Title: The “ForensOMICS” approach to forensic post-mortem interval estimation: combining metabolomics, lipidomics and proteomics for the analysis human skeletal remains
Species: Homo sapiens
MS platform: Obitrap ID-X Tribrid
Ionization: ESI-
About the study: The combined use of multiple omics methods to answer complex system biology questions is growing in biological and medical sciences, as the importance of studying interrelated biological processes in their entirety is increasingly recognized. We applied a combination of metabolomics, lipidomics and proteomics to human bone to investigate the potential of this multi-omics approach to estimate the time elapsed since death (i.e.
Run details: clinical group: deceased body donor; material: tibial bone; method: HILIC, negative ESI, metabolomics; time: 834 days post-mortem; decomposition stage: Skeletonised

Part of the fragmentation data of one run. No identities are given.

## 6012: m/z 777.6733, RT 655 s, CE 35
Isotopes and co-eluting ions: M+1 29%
86.055 ... 6.0 | 87.908 ... 6.0 | 89.056 ... 6.0 | 106.986 ... 7.9 | 110.989 ... 11.0 | 164.032 ... 11.6 | 167.864 ... 11.4 | 599.486 ... 100.0 | 731.583 ... 33.6 | 739.698 ... 50.5 | 777.672 ... 34.2

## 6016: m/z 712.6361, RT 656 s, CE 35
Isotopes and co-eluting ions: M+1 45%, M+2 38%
88.887 ... 18.6 | 94.117 ... 18.9 | 106.040 ... 18.6 | 136.887 ... 19.8 | 166.924 ... 18.1 | 174.956 ... 47.4 | 304.915 ... 100.0 | 332.881 ... 19.3 | 352.909 ... 20.6 | 372.902 ... 31.2 | 431.075 ... 22.5 | 440.493 ... 23.2 | 488.018 ... 25.8

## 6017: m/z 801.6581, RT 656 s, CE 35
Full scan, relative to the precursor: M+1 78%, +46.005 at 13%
106.978 ... 55.5 | 107.113 ... 56.0 | 109.921 ... 54.6 | 403.666 ... 100.0

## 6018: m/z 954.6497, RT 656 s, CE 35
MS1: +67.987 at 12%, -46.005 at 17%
195.121 ... 3.7 | 226.234 ... 3.6 | 250.025 ... 3.9 | 357.837 ... 4.2 | 484.227 ... 4.7 | 776.548 ... 5.5 | 777.542 ... 31.3 | 802.575 ... 4.5 | 819.583 ... 18.5 | 891.634 ... 6.1 | 905.352 ... 4.0 | 909.646 ... 100.0

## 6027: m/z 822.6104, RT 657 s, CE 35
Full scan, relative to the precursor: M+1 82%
92.219 ... 6.7 | 97.600 ... 5.9 | 100.763 ... 8.1 | 102.306 ... 6.9 | 102.838 ... 6.4 | 115.548 ... 6.5 | 116.161 ... 6.8 | 118.286 ... 7.4 | 134.690 ... 7.9 | 140.493 ... 8.2 | 173.401 ... 49.7 | 173.410 ... 100.0 | 185.643 ... 8.9 | 439.934 ... 11.9 | 547.060 ... 10.9

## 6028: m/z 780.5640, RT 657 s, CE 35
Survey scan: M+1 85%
86.876 ... 45.1 | 97.858 ... 49.8 | 115.974 ... 49.1 | 142.827 ... 70.6 | 174.956 ... 88.3 | 283.984 ... 76.1 | 304.912 ... 90.5 | 336.943 ... 86.8 | 371.306 ... 88.2 | 440.174 ... 89.7 | 480.578 ... 86.7 | 491.149 ... 100.0 | 586.392 ... 90.5 | 746.944 ... 86.6

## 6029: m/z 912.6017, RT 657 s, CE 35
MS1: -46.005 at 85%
140.860 ... 3.6 | 142.124 ... 3.5 | 243.087 ... 3.6 | 274.695 ... 3.3 | 357.775 ... 3.8 | 400.858 ... 3.8 | 427.031 ... 4.7 | 480.149 ... 4.1 | 606.569 ... 4.0 | 748.435 ... 4.0 | 759.529 ... 5.5 | 774.271 ... 4.2 | 776.548 ... 18.6 | 850.567 ... 4.6 | 866.597 ... 100.0

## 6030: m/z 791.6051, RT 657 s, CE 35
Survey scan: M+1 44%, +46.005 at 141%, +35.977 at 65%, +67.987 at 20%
91.957 ... 4.0 | 91.961 ... 4.0 | 105.136 ... 5.2 | 109.956 ... 5.7 | 112.985 ... 7.5 | 138.180 ... 6.3 | 139.046 ... 6.1 | 270.203 ... 7.3 | 342.781 ... 8.0 | 366.036 ... 8.0 | 379.353 ... 8.3 | 446.048 ... 8.7 | 627.518 ... 28.7 | 655.550 ... 100.0 | 729.754 ... 9.0 | 745.397 ... 12.7 | 745.600 ... 54.2 | 774.214 ... 8.8

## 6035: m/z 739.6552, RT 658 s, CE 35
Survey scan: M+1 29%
94.997 ... 29.3 | 107.069 ... 37.1 | 120.096 ... 44.6 | 132.998 ... 52.1 | 145.012 ... 56.8 | 174.930 ... 67.8 | 288.121 ... 64.5 | 334.951 ... 78.2 | 402.297 ... 76.3 | 403.781 ... 100.0 | 414.015 ... 80.7 | 557.540 ... 79.8 | 634.074 ... 68.9 | 737.429 ... 75.2

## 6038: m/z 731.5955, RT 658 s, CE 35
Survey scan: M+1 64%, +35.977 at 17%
106.859 ... 3.6 | 184.197 ... 3.9 | 194.835 ... 4.9 | 334.405 ... 4.8 | 396.032 ... 4.6 | 461.307 ... 100.0 | 462.287 ... 10.8 | 463.290 ... 17.2 | 505.653 ... 4.4 | 552.339 ... 8.1 | 553.297 ... 4.6 | 553.341 ... 16.8 | 595.390 ... 15.7 | 597.935 ... 4.0 | 616.086 ... 4.5 | 685.438 ... 23.3 | 721.856 ... 4.1 | 731.601 ... 49.8

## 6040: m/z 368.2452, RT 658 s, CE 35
68.092 ... 36.4 | 139.070 ... 35.0 | 141.910 ... 32.3 | 188.802 ... 43.1 | 199.044 ... 61.5 | 224.076 ... 58.5 | 287.229 ... 40.1 | 296.097 ... 76.5 | 324.092 ... 100.0

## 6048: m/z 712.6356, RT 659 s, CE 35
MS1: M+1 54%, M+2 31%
121.072 ... 18.4 | 126.919 ... 19.4 | 174.956 ... 37.2 | 194.232 ... 17.0 | 201.885 ... 18.9 | 304.914 ... 100.0 | 309.275 ... 20.5 | 319.673 ... 20.1 | 372.901 ... 31.1 | 399.085 ... 20.8 | 436.878 ... 20.3 | 501.918 ... 22.1 | 565.716 ... 19.2 | 712.641 ... 36.9
